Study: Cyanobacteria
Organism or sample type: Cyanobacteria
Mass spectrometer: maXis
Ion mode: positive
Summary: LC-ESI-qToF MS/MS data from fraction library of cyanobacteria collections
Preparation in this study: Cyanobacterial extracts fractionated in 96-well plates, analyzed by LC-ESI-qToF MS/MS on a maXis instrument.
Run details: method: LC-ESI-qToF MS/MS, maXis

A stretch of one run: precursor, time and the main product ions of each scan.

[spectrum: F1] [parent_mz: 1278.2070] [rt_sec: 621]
# m/z	Intensität
227.963	6
635.319	31
636.324	17
637.326	34
638.329	24
639.326	9
640.321	8
643.286	73
643.445	22
644.290	48
644.464	10
645.289	9
647.449	10
657.300	100
658.306	54
659.312	16
660.300	6
701.250	6

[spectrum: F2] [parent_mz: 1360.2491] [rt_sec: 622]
# m/z	Intensität
635.323	7
636.317	3
657.307	100
657.413	3
658.308	50
659.307	19
660.317	5
679.286	18
680.289	19
681.295	4
725.290	22
726.294	7
726.514	3
728.295	3
729.469	3
1291.608	4
1292.625	3
1313.621	3

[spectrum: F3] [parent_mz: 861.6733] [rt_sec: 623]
# m/z	Intensität
226.953	11
227.090	7
444.347	38
657.307	100
658.310	51
660.310	7
679.289	25
680.290	13
698.341	8
707.372	7
725.282	13
726.290	18
727.301	9
847.548	8
858.275	9
858.846	7
859.544	28
859.659	12

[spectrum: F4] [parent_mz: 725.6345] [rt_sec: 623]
# m/z	Intensität
134.090	2
178.053	3
539.248	3
545.248	2
585.279	5
586.288	3
628.535	3
633.242	4
657.059	3
657.305	100
658.305	35
659.309	11
679.288	11
680.289	9
681.296	6
697.298	3
699.320	3
722.496	3

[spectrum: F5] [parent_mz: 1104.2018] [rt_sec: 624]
# m/z	Intensität
430.910	2
635.327	2
636.328	3
657.304	100
658.306	39
659.309	12

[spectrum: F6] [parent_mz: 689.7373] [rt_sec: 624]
# m/z	Intensität
130.154	16
216.032	14
295.167	15
349.254	22
361.079	23
379.090	100
411.117	51
412.117	34
527.183	14
601.267	17
635.342	15
657.300	38
658.305	31
686.460	21
686.526	22
687.406	19
687.471	24
687.755	13

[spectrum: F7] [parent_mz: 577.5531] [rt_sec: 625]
# m/z	Intensität
301.176	21
406.215	19
420.227	14
421.240	29
447.208	12
461.195	14
475.248	11
476.221	23
477.231	17
477.271	17
488.218	19
503.245	100
504.245	45
521.286	12
549.286	94
550.286	51
551.289	22
575.371	16

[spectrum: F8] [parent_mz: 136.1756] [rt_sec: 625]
# m/z	Intensität
93.058	9
106.064	13
115.964	11
118.075	11
121.087	100
122.089	7
125.980	13
134.095	13

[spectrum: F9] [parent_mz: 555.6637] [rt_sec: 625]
# m/z	Intensität
192.041	4
199.134	4
226.945	3
233.123	3
270.077	3
279.157	3
279.192	100
280.194	28
281.194	4
299.196	6
418.936	3
467.301	4
485.360	7
486.369	5
525.367	3
551.856	5
552.355	7
553.377	3

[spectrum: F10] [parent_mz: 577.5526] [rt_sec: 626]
# m/z	Intensität
236.128	17
277.213	16
278.173	12
279.198	13
298.275	12
301.174	50
406.214	31
420.227	22
421.237	20
476.214	37
503.243	100
504.241	49
522.254	16
549.285	91
550.291	35
551.298	20
559.278	13
575.421	41

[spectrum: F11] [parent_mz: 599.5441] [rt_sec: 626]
# m/z	Intensität
122.065	42
158.961	100
176.139	46
226.953	70
268.154	41
279.195	81
280.210	47
284.279	40
301.224	51
318.173	41
343.227	45
369.298	42
427.997	45
464.698	41
483.182	92
596.382	53
597.257	45
597.393	64

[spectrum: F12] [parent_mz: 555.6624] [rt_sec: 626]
# m/z	Intensität
171.082	8
216.061	10
232.103	8
254.194	8
279.191	100
280.191	14
336.925	9
352.894	8
357.164	8
459.779	8
469.351	8
485.353	18
492.558	8
542.426	8
552.363	9
552.632	8
553.355	10
553.849	8

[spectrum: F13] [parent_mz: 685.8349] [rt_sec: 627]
# m/z	Intensität
182.078	37
227.165	9
234.183	10
253.002	10
343.225	9
348.250	59
349.254	25
360.256	20
396.227	10
406.138	18
407.161	10
417.935	9
494.561	9
599.256	16
601.301	9
650.867	11
682.492	11
683.434	100

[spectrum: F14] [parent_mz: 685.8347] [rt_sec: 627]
# m/z	Intensität
182.077	18
214.158	9
226.948	17
265.150	9
348.251	49
349.252	15
355.091	11
362.916	11
377.231	9
405.129	29
432.204	10
485.354	9
501.932	10
510.199	12
664.104	9
682.412	17
682.632	19
683.433	100

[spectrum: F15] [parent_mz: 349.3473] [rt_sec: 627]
# m/z	Intensität
135.140	100
160.132	69
165.169	65
216.933	75
313.121	73
315.329	75
347.120	65
347.180	69
347.216	82

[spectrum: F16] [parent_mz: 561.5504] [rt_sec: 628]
# m/z	Intensität
217.153	13
263.075	14
435.258	25
460.213	14
461.229	21
462.246	24
474.238	25
475.227	14
505.258	16
506.262	15
533.251	100
534.255	41
535.271	23
535.302	18
536.307	23
559.391	15
559.447	15
559.577	15

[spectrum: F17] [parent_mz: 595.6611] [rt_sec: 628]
# m/z	Intensität
107.088	68
130.156	65
144.075	79
207.178	75
226.949	65
226.975	79
247.832	70
273.089	69
280.196	76
303.228	100
323.246	66
341.284	63
346.257	66
485.355	63
519.455	69
550.331	77
593.279	66
593.362	66

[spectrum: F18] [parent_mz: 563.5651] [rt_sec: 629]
# m/z	Intensität
226.952	6
294.937	4
362.925	8
430.914	6
434.245	4
435.251	10
436.253	6
447.216	10
461.231	4
474.241	4
533.251	6
534.262	7
535.273	12
535.303	13
536.284	5
536.303	5
561.285	100
561.393	4

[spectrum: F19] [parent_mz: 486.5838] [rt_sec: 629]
# m/z	Intensität
142.052	10
199.187	9
208.055	100
209.066	9
216.922	9
226.951	12
284.914	9
311.224	8
359.137	8
359.201	8
375.204	8
443.320	8
465.334	10
476.529	9
483.272	13
483.342	17
484.346	21
484.560	10

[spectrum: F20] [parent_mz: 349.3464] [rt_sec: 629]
# m/z	Intensität
158.125	78
200.991	65
211.072	58
233.102	62
275.165	100
314.130	69
347.127	46
347.175	71
347.214	75
347.266	62

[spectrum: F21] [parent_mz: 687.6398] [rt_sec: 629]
# m/z	Intensität
305.174	21
348.267	22
362.944	29
430.210	25
489.149	28
516.154	23
541.216	31
556.244	25
584.272	20
599.261	28
620.262	21
655.293	28
657.299	56
683.436	50
684.434	92
684.495	26
685.455	26
685.508	100

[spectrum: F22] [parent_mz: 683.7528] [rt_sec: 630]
# m/z	Intensität
149.095	41
231.050	52
256.015	41
273.060	45
348.248	100
420.220	46
430.213	50
469.200	46
557.244	46
566.293	45
583.257	46
599.257	49
600.265	49
615.444	54
656.296	79
680.462	54
681.449	69
682.205	64

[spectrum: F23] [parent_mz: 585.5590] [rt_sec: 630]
# m/z	Intensität
179.090	69
226.951	100
287.148	64
311.002	64
317.230	72
322.671	77
323.275	67
331.226	61
350.189	68
436.302	72
470.191	63
552.458	64
554.880	63
558.244	61
562.332	72
582.397	69
583.345	64
583.463	75

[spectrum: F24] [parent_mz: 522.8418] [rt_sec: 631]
# m/z	Intensität
103.040	40
141.049	31
149.090	34
175.150	37
248.052	33
248.077	30
268.314	43
270.316	54
414.395	46
432.218	30
455.370	47
459.258	40
461.401	34
503.296	39
505.259	34
519.382	33
520.578	53
521.292	100

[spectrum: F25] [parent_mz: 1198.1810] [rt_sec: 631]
# m/z	Intensität
561.286	4
562.291	5
563.302	100
564.304	40
565.306	7
634.311	3
635.323	63
636.325	28
637.329	7

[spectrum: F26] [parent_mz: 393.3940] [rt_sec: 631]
# m/z	Intensität
149.023	100
181.101	68
215.091	61
249.150	76
296.930	80
317.205	76
329.259	75
346.195	66
353.159	68
390.253	78
391.178	78

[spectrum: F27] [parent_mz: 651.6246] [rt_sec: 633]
# m/z	Intensität
463.215	12
464.214	12
477.223	32
552.309	12
561.275	17
562.288	15
564.279	19
578.287	37
579.290	21
580.307	14
585.285	100
586.290	14
587.291	12
607.270	22
623.283	14
648.317	15
649.341	33
649.447	44

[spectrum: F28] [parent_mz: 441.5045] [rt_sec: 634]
# m/z	Intensität
95.083	79
189.012	55
210.997	67
221.190	72
226.949	100
239.155	76
245.065	54
311.919	63
315.152	63
371.154	55
371.232	55
399.243	67
401.275	64
407.414	67
425.227	61
438.248	94
439.245	58
439.344	57

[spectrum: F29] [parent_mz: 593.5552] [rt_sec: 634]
# m/z	Intensität
142.086	22
173.080	37
184.886	35
211.118	24
226.953	29
258.219	25
323.176	24
343.192	25
344.232	32
435.268	23
503.242	100
525.290	23
526.295	36
529.021	28
537.314	25
549.288	38
590.447	46
591.431	41

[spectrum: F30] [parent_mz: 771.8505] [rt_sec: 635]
# m/z	Intensität
158.965	33
214.068	20
226.950	100
284.262	19
294.935	19
339.222	17
362.927	33
369.183	19
430.911	84
431.920	19
498.898	27
499.903	17
566.889	45
580.441	17
751.478	17
768.549	43
769.452	18
769.544	27
